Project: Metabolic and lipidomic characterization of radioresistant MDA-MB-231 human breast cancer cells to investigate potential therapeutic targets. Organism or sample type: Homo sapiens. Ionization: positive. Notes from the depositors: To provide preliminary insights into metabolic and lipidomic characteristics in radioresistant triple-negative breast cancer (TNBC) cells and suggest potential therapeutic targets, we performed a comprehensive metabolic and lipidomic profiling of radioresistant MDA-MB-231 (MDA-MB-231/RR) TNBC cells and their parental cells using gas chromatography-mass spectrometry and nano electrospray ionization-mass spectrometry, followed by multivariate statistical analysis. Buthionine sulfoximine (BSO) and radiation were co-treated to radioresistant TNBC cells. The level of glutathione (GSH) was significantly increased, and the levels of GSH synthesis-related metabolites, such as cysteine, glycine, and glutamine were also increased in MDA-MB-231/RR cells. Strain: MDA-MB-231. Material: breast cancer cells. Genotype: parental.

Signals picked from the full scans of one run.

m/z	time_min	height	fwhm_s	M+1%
1167.7	0.67	1.9e4	2	-
565.0	0.67	1.8e4	9	-
537.1	0.67	1.8e4	1	-
836.4	0.68	2.4e4	1	-
783.5	0.68	2.3e4	3	-
577.5	0.68	2.3e4	0	-
704.4	0.68	2.2e4	7	-
685.9	0.68	2.0e4	4	-
797.6	0.68	1.9e4	2	-
774.2	0.68	1.8e4	6	-
591.6	0.68	1.7e4	3	-
563.2	0.68	3.5e4	6	51
746.6	0.68	3.2e4	2	-
686.3	0.68	2.4e4	2	-
622.7	0.68	2.0e4	4	-
836.2	0.68	2.0e4	5	-
806.4	0.68	1.9e4	7	-
1036.7	0.68	1.9e4	3	-
744.5	0.68	1.8e4	4	-
1040.3	0.68	1.8e4	2	-
734.6	0.68	3.5e4	6	-
815.1	0.68	3.3e4	14	-
562.9	0.68	3.0e4	1	-
985.4	0.68	2.5e4	7	-
719.6	0.68	1.7e4	2	-
762.3	0.68	2.9e4	3	-
640.9	0.68	2.7e4	2	-
1034.5	0.68	2.3e4	6	74
1045.5	0.68	2.0e4	1	-
685.0	0.68	1.9e4	2	-
986.0	0.68	1.9e4	5	-
579.9	0.68	1.9e4	8	-
640.6	0.68	1.7e4	1	-
828.5	0.68	1.7e4	3	-
532.1	0.69	2.5e4	4	52
834.7	0.69	2.2e4	3	-
628.9	0.69	2.1e4	2	-
585.3	0.69	2.0e4	4	-
1041.7	0.69	2.0e4	7	-
615.9	0.69	1.9e4	2	-
781.4	0.69	1.7e4	1	-
721.5	0.69	2.8e4	1	-
640.8	0.69	2.3e4	12	-
718.4	0.69	2.3e4	7	-
593.8	0.69	2.1e4	1	-
522.3	0.69	2.0e4	3	-
833.6	0.69	2.0e4	9	-
945.0	0.69	2.0e4	2	-
599.1	0.69	1.9e4	3	-
1169.2	0.69	1.8e4	1	-
578.9	0.69	3.5e4	4	40
824.6	0.69	2.3e4	5	-
842.7	0.69	1.9e4	2	-
1038.8	0.69	1.8e4	10	-
720.8	0.69	2.9e4	2	-
508.7	0.69	2.6e4	4	40
833.0	0.69	2.4e4	10	-
688.1	0.69	1.8e4	4	-
607.1	0.69	2.3e4	9	-
832.3	0.69	2.3e4	11	-
614.2	0.69	1.9e4	7	-
504.5	0.69	1.9e4	8	-
816.8	0.70	3.5e4	7	-
895.6	0.70	2.9e4	9	63
609.2	0.70	2.5e4	1	-
814.3	0.70	2.0e4	5	-
1168.4	0.70	2.0e4	9	100
616.2	0.70	1.9e4	8	-
811.7	0.70	1.8e4	6	-
768.5	0.70	2.2e4	6	-
823.2	0.70	2.1e4	7	-
566.3	0.70	1.8e4	2	-
1087.5	0.70	1.7e4	1	-
622.9	0.70	2.3e4	3	-
1038.4	0.70	2.1e4	13	-
1070.9	0.70	1.8e4	4	-
821.2	0.70	2.9e4	11	-
775.0	0.70	2.4e4	3	68
687.5	0.70	1.9e4	6	-
1015.3	0.70	1.7e4	2	-
832.7	0.70	3.0e4	3	-
563.1	0.70	3.0e4	6	-
576.6	0.70	2.7e4	9	-
799.7	0.70	2.6e4	6	-
732.0	0.70	2.0e4	1	-
1036.4	0.70	1.8e4	3	-
797.7	0.70	1.8e4	5	-
770.5	0.70	1.7e4	3	-
611.7	0.71	3.0e4	3	-
774.7	0.71	2.6e4	7	62
794.5	0.71	2.4e4	3	-
747.9	0.71	2.0e4	2	-
1128.4	0.71	1.8e4	1	91
817.9	0.71	3.1e4	3	-
747.6	0.71	2.4e4	5	-
632.5	0.71	2.3e4	5	-
896.4	0.71	2.3e4	8	69
807.1	0.71	1.9e4	3	-
1008.5	0.71	1.8e4	1	-
827.9	0.71	1.8e4	5	-
